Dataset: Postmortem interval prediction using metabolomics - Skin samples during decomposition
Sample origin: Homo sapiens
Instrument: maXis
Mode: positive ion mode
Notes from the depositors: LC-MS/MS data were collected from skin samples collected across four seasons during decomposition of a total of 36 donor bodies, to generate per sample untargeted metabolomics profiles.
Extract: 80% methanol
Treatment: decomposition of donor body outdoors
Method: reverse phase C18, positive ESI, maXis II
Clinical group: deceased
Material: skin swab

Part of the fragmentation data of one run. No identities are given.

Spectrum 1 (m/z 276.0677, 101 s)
strong (>30%): 141.0857 142.1264 171.0763 186.0877 189.9766 190.0455 199.0668 227.0480 232.0472

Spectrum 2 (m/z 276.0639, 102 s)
strong (>30%): 118.0859 119.0891 128.0718 140.0462 177.0920 204.0118 215.0624 228.1576 257.1740 257.2191 258.0546 273.1402

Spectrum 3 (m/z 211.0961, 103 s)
strong (>30%): 105.0317 149.0602 211.0939
medium (5-30%): 119.0818 148.9633 150.0643 183.9949 193.0803 193.1192 205.9327

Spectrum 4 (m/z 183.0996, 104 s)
strong (>30%): 183.0982
medium (5-30%): 105.0750 109.0674 131.9803 137.0694 138.0629 141.9497 156.1361 159.9431 159.9676 165.0871 165.1153 166.0539 166.0851 167.0984 181.0846
weak (<5%): 97.1127 106.0397 165.0672

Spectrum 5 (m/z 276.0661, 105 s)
strong (>30%): 276.0679
medium (5-30%): 87.8855 160.0603 177.0090 184.1272 190.0397 197.0828 205.0899 211.1501 213.0177 222.0172 229.0501 240.0981 242.1464
weak (<5%): 229.1577 257.1362 273.1344

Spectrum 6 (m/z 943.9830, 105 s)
strong (>30%): 204.0815 229.9167 357.0365 368.1071 401.9817 425.1577 426.0599 463.7375 654.9902 688.7761 830.3286 843.1737 942.0256
medium (5-30%): 937.0462

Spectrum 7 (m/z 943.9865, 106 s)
strong (>30%): 197.0827 213.0637 289.0323 349.1140 417.2079 424.4453 547.0394 596.9321 632.0205 638.1034 639.5318 719.2719 722.0533 781.0894 784.2512 785.8544 824.0593
medium (5-30%): 622.2205

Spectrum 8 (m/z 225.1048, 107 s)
strong (>30%): 119.0855 176.0273 191.0894 191.1222 209.1250

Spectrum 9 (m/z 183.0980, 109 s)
strong (>30%): 183.0999
medium (5-30%): 95.0856 108.0882 138.0643 155.0215 159.9657 166.0237 166.0536 181.0386

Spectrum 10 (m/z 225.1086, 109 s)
strong (>30%): 225.1113
medium (5-30%): 125.0370 198.1093 200.9804 207.0951 219.0382

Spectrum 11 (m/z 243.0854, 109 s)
strong (>30%): 91.0533 97.0262 121.1042 164.9623 179.0618 181.0477 196.9901 206.0654 207.0608 224.1338 225.0716
medium (5-30%): 129.0742 140.0502 165.0464 173.0756 184.1646 193.0535 197.0805 202.1904 227.0920

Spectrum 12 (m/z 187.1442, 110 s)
strong (>30%): 187.1451
medium (5-30%): 83.0438 124.1125 131.0855 146.9581 168.1124 181.8979 181.9543 185.0714
weak (<5%): 124.0728 159.0584 169.0871 169.1331

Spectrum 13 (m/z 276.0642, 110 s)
strong (>30%): 114.0528 168.9905 171.0839 191.1811 209.1216 228.0638 229.0976 233.0983 233.9706 255.0502 258.1259 274.1664
medium (5-30%): 228.1693 235.0854 237.0908 256.1494 258.0502 259.0363 260.1291

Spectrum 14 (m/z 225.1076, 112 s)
strong (>30%): 225.1104
medium (5-30%): 109.0490 141.0968 160.9944 164.0663 180.1680 207.1049 208.1316
weak (<5%): 165.9924

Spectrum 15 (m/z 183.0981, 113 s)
strong (>30%): 183.1006
medium (5-30%): 95.0858 97.9715 99.0450 109.0988 123.0816 125.0396 125.0607 137.0600 159.9659 161.9720 165.0475 165.0568 165.0942 166.0896
weak (<5%): 93.0809 105.0277

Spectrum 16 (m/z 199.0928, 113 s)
strong (>30%): 199.0941
medium (5-30%): 137.0907 157.0890 158.1523 165.0481 181.0799 183.0242 183.1030
weak (<5%): 92.0445 170.0783 176.0936

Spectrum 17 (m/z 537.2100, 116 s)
strong (>30%): 337.1036
medium (5-30%): 223.1014 225.1149 277.1105 337.0414 338.1062 365.1443
weak (<5%): 149.0568 185.9426 206.0838 217.0238 221.1539 226.1174 267.1669 303.0940 338.0730 339.1082 366.1092 366.1376 368.1453 402.9757

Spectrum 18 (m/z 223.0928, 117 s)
strong (>30%): 223.0914
weak (<5%): 103.9287 110.0589 126.9868 159.9233 164.0528 197.0483 205.0908 207.0900 217.0541

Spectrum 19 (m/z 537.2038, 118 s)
strong (>30%): 337.1009
medium (5-30%): 223.0955 225.1033 337.0280 338.1085 365.1377
weak (<5%): 191.0750 220.1471 223.0755 226.1173 247.2459 248.1390 250.0531 272.1064 303.0380 303.0845 318.1099 335.0704 337.9364 339.1127 366.1221 535.2172

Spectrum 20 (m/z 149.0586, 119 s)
strong (>30%): 149.0602
medium (5-30%): 105.0332

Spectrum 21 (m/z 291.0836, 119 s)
strong (>30%): 123.0442 139.0112 139.0399 165.0552
medium (5-30%): 95.0512 101.0583 114.0592 124.0430 140.0340 161.0624 163.0915 165.0940 166.0589 170.1130 176.0533 245.0821 247.1226 248.1546 254.1416 257.1315 273.0742 289.1122

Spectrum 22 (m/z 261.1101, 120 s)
strong (>30%): 261.1125
medium (5-30%): 94.0687 95.0908 139.0441 142.0901 158.0534 168.0767 169.1432 172.1377 183.1291 184.1081 184.1713 185.0351 191.1022 198.1456 200.1128 208.0979 225.1515 235.0274 241.1763 242.1403 242.1715

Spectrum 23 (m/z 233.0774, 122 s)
strong (>30%): 233.0787
medium (5-30%): 156.1371 215.0214
weak (<5%): 74.9068 97.0760 102.0477 116.0707 130.0584 150.0775 170.1475 172.1334 174.1472 191.0108 199.1538 205.0446 207.0636

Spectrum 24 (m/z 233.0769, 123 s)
strong (>30%): 233.0770
weak (<5%): 105.0331 124.1103 142.1114 147.1268 160.9778 172.1455 173.1663 179.0708 181.0750 187.0949 188.0705 197.0868 198.0411 201.0623 205.0352 207.0084 214.1083 215.0194 216.1530 218.0825 221.0641

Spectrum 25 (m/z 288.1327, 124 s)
strong (>30%): 156.0751 288.1293
medium (5-30%): 88.1116 105.0723 110.0671 137.0717 141.0786 167.0456 168.1621 190.0788 191.0893 204.0713 209.0774 217.0346 227.1793 233.0910 239.0435 242.1176 255.1206 270.1154 271.1339 283.9645

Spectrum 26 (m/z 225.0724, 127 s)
strong (>30%): 225.0706
medium (5-30%): 110.0226 111.1132 112.0343 137.0959 140.0531 141.0934 143.0740 155.0491 164.1247 167.0651 169.0979 179.0692 179.0912 181.0718 183.0441 191.1100 201.0411 208.1245 209.1143 217.0131
weak (<5%): 190.1245

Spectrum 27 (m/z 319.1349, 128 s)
strong (>30%): 319.1372
medium (5-30%): 93.0691 160.1302 180.0791 209.0532 213.7506 219.8177 221.0679 236.9786 243.0020 261.1334 267.0379 268.0894 273.1085 273.1904 277.0317 286.1355 287.1591 299.0989 303.1648 305.1086 313.8850

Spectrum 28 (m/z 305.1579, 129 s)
strong (>30%): 137.0570 138.0626
medium (5-30%): 95.0847 138.0463 139.0681 144.0993 160.0915 184.1186 185.1727 195.0884 203.0462 205.1109 217.0570 224.1542 227.9976 232.1443 241.1456 267.1637 269.1368 270.1711 283.0063 303.1775

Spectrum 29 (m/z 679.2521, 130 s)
strong (>30%): 337.1029 365.1345
medium (5-30%): 202.1434 338.1074 360.0724 366.1391
weak (<5%): 137.0574 203.0592 204.0816 204.1595 266.0169 269.0902 318.1809 347.1301 365.0276 366.0996 367.1463 381.1289 395.2322 493.1692 505.1524 519.2335

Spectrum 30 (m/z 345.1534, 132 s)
strong (>30%): 156.0758 163.0780 185.0772 345.1541
medium (5-30%): 105.0330 110.0686 153.0312 154.0314 157.0810 159.1156 164.0488 164.0820 213.0987 214.1134 325.2210 343.0912
weak (<5%): 106.0403 110.0259 153.0110 163.0278 174.1194 343.2100

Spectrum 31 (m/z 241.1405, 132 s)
strong (>30%): 241.1418
medium (5-30%): 81.0745 88.0522 105.0653 109.0346 121.0642 121.1007 131.1090 143.1076 167.0541 167.1081 169.0839 177.0926 181.0380 193.1183 197.0756 207.0994 211.0714 217.0100 222.0793 223.0651 223.1072

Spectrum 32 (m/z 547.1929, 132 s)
strong (>30%): 337.1021
medium (5-30%): 232.1576 233.0774 254.0975 311.1183 338.1057 365.1296
weak (<5%): 193.9611 204.1605 230.1131 263.1299 285.0240 302.0261 315.1160 319.0969 343.1216 353.1727 355.1498 373.2186 375.0522 399.2304 466.2935

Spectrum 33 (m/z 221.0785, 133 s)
strong (>30%): 221.0791
medium (5-30%): 95.0538 149.0598 158.1097 167.0759 177.0565 179.0620 187.1079 191.1266
weak (<5%): 151.0562 174.1266 176.0368 177.1372 179.0425 185.1411 203.1328 205.1022

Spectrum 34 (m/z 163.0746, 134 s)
strong (>30%): 91.0557 105.0339 163.0718
medium (5-30%): 137.0654 139.0135 143.0089

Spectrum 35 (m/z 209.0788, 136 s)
strong (>30%): 209.0775
medium (5-30%): 194.0569
weak (<5%): 105.0393 148.9951 149.0231 149.0622 162.0981 163.0449 173.0984 178.0576 178.0757 181.0755 190.0865 190.1133 191.1089 202.0239

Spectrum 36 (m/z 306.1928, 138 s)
strong (>30%): 306.1902
medium (5-30%): 110.1004 118.0461 168.0304 172.1404 177.0997 202.1442 208.1443 224.1601 227.1478 228.1605 229.1759 238.1457 240.1566 246.1775 258.1295 271.1734 286.1356 287.1346 287.1617 288.1750 304.1693

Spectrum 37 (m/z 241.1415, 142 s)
strong (>30%): 241.1392
medium (5-30%): 89.0647 95.0886 99.0487 105.0353 113.0501 121.0870 123.0778 127.0543 132.0976 143.1071 151.0784 163.0628 181.0849 181.1273 197.1385 198.1544 201.1788 205.0912 207.1339 222.0993 239.0894

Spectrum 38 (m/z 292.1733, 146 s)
strong (>30%): 292.1735
medium (5-30%): 95.0889 102.0566 109.0674 132.0633 141.0576 201.0954 212.1676 244.1924 290.1927
weak (<5%): 134.0626 159.0536 181.1161 186.1473 209.1172 213.1339 227.1844 230.1544 230.1746 232.1502 241.0574 263.0824

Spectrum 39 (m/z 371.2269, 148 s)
strong (>30%): 177.1116 371.2219
medium (5-30%): 89.0600 131.0703 133.0858 157.0240 182.0403 182.0611 188.0869 195.1079 206.0989 211.0817 258.1642 265.1061 265.1610 317.1819 327.2100 353.2051 354.1701 355.1672 369.1859 369.2238

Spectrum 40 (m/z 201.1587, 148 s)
strong (>30%): 165.1391 183.1442 201.1569
medium (5-30%): 100.0962 101.0045 105.0385 112.1214 124.0868 137.0786 139.1251 157.0978 157.1735 158.0466 164.0906 165.0871 175.1285 180.0395 182.1188 184.1229 184.1674 187.0683

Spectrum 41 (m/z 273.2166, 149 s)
strong (>30%): 114.0548 273.2162
medium (5-30%): 84.0838 98.9765 113.0199 125.0527 142.0470 150.0880 155.1040 156.1391 169.9988 172.1338 183.1093 184.1422 184.1742 197.0860 212.2245 216.1586 228.1199 237.1898 254.1504 256.1897

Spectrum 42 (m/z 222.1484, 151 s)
strong (>30%): 93.0834 97.1007 99.0417 105.0321 123.0774 131.0588 160.0843 161.0931 162.0918 204.1343 205.1381
medium (5-30%): 86.0432 95.0848 159.1347 187.0693 187.1005 193.0009

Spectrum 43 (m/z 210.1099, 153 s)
strong (>30%): 210.1097
medium (5-30%): 149.0619
weak (<5%): 83.0520 85.0583 97.0863 100.0745 105.0340 112.1071 133.1006 149.0212 149.1018 162.0479 165.0333 166.0967 174.1339 175.1116 178.0399 180.0048 191.1089 192.0975 193.0824 193.1112

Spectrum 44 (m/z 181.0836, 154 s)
strong (>30%): 181.0816
medium (5-30%): 93.0743 105.0671 109.0635 141.9616 143.0836 153.0867 154.1181 162.0503 163.0880 165.1011
weak (<5%): 164.0588

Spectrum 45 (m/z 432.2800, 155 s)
strong (>30%): 177.1182 415.2540 416.2638
medium (5-30%): 89.0577 126.0563 133.0847 149.0459 155.0832 194.0099 195.0636 220.0237 225.0949 227.0438 233.0787 241.1061 251.1774 328.1640 411.9803 413.2679 414.8875 416.0931 417.2528

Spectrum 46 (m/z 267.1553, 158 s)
strong (>30%): 231.1246 267.1528
medium (5-30%): 97.0730 164.1329 167.0686 171.1172 173.1012 185.1211 195.0984 197.9977 203.1468 205.1420 213.1097 221.1475 231.0251 232.1271 249.0586 249.1095 250.1037 250.1337 250.1618 265.1441

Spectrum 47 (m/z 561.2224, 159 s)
strong (>30%): 387.1328
medium (5-30%): 213.0428 231.0516 249.0629 388.1377
weak (<5%): 195.0293 389.1430 405.1406

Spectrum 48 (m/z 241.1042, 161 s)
strong (>30%): 241.1035
medium (5-30%): 207.1407 223.0884
weak (<5%): 99.0477 107.0884 111.0936 117.0899 123.0841 143.1007 153.1282 161.0717 163.0775 179.1066 181.1149 195.1053 196.0564 205.0811 221.1304 221.1529 222.1663 225.1497 233.0754

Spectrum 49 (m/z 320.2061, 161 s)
strong (>30%): 318.1862 320.2020
medium (5-30%): 103.0553 112.0760 131.0898 142.0364 157.1456 166.1209 173.0812 184.1018 184.1352 185.1343 186.1510 208.1252 226.1466 240.1699 258.1509 287.1357 300.1863 301.1497 318.1086 318.2220

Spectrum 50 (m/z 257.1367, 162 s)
strong (>30%): 97.0681 99.0422 101.0604 109.0676 111.0415 121.0978 128.1027 143.1115 155.0364 155.1170 163.1091 171.1013 180.1368 199.1217 205.0890 221.0808 228.1257 233.0407 238.0456 249.0338 255.0927 255.1281

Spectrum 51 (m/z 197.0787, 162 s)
strong (>30%): 197.0764
medium (5-30%): 99.0444 105.0374 105.0756 107.0888 109.0646 111.0748 117.0755 138.9983 150.9928 152.1027 155.0332 155.0584 157.0109 161.1005 168.1383 179.1003 181.0373
weak (<5%): 101.0570 151.0675 153.0924 169.0422

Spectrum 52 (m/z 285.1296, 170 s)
strong (>30%): 283.2085 285.1272
medium (5-30%): 95.0485 112.0869 141.0871 161.0894 161.1343 180.1399 239.1277 247.2478 249.1392 265.1444 267.1688 283.1144 283.1496
weak (<5%): 84.0474 93.0722 109.0311 132.0828 183.1059 251.1248 282.0754

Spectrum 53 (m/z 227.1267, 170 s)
strong (>30%): 181.1249 209.1163 209.1549 227.1250
medium (5-30%): 99.0800 111.0735 113.0195 127.0778 137.0972 149.0636 152.1221 163.1179 165.0449 175.1135 185.1106 191.0968 191.1416 208.1089 210.1545 211.0988 211.1257 212.1516

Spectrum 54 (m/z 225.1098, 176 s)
strong (>30%): 225.1093
medium (5-30%): 95.0808 97.0644 97.1024 107.0830 109.1015 127.1138 151.1167 153.0782 169.1186 172.0904 189.0934 191.1493 207.1072 207.1393 209.1202 209.1473
weak (<5%): 123.0776 133.1050 178.1245 197.1098 208.0600

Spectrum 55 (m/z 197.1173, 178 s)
strong (>30%): 197.1148
medium (5-30%): 95.0382 96.0456 96.0726 99.0328 107.0816 125.0211 130.0548 133.0947 140.0503 143.0938 151.1067 161.0798 161.0998 162.1075 170.1235 178.0940 178.1268 179.0746 179.1028 180.1098 181.1215

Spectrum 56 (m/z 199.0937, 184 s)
strong (>30%): 99.0778 107.0882 123.1170 134.1030 141.0753 142.1234 143.1047 152.0733 165.0900 166.9789 167.0653 170.1116 180.0854 180.1781 181.1201
medium (5-30%): 98.8734 135.0817 173.1182

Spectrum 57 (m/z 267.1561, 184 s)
strong (>30%): 267.1559
medium (5-30%): 191.1000 250.1504 265.1481 265.1948
weak (<5%): 157.1047 161.0860 173.0856 174.0621 189.1301 202.9897 203.1823 206.0898 209.1130 231.1064 231.1382 233.1181 236.0865 249.1084 249.1512 251.1383 265.1116

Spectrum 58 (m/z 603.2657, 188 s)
strong (>30%): 263.0757 415.1622
medium (5-30%): 227.0553 245.0640 365.1316 416.1644 417.1438
weak (<5%): 181.0451 207.0607 228.0688 244.1915 255.0852 261.1095 281.0874 285.1245 307.1304 307.1557 328.0861 341.1594 413.2567 433.1602 433.1795

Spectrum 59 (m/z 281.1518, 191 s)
strong (>30%): 107.0480 133.0670 147.0829 187.1116
medium (5-30%): 93.0634 95.0719 108.0533 153.0585 153.1216 161.0779 165.0929 172.1004 239.1500 247.1226 247.2368 249.1060 261.2028 263.0978 263.1516 265.1909 279.1191 279.2038

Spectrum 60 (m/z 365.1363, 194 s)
strong (>30%): 365.1355
medium (5-30%): 195.1008 363.1426 363.1829 363.2135
weak (<5%): 125.0952 167.0687 172.1292 173.1079 173.1357 189.1188 190.1197 207.1505 239.1052 243.1012 269.1796 291.1715 309.1917 345.1739 348.2070 349.1600 363.2648

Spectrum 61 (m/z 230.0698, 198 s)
strong (>30%): 105.0330 149.0529 150.0635 197.0107 212.1002 215.0244 230.0729
medium (5-30%): 95.0498 106.0407 109.1034 135.1215 141.1307 153.1239 160.9824 169.1247 178.9938 181.0237 184.1326 207.0368 211.0958 211.1346 225.0733

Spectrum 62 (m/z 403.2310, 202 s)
strong (>30%): 233.0765
medium (5-30%): 121.1049 167.1036 173.1204 185.1162 195.1019 213.1100 231.1038 231.1095 234.0804
weak (<5%): 107.0853 125.0584 163.0658 201.1048 202.1117 203.1280 247.0921 356.1770 386.2596 401.1967 401.2241 401.2687

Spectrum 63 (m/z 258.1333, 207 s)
strong (>30%): 240.1264
medium (5-30%): 100.0755 117.1016 140.0240 142.0401 150.1312 159.1095 166.0860 179.0780 182.1808 189.1068 193.0872 198.1420 199.0955 211.0735 222.1077 230.0811 239.1050 240.0775 240.1703 241.1215 241.1515
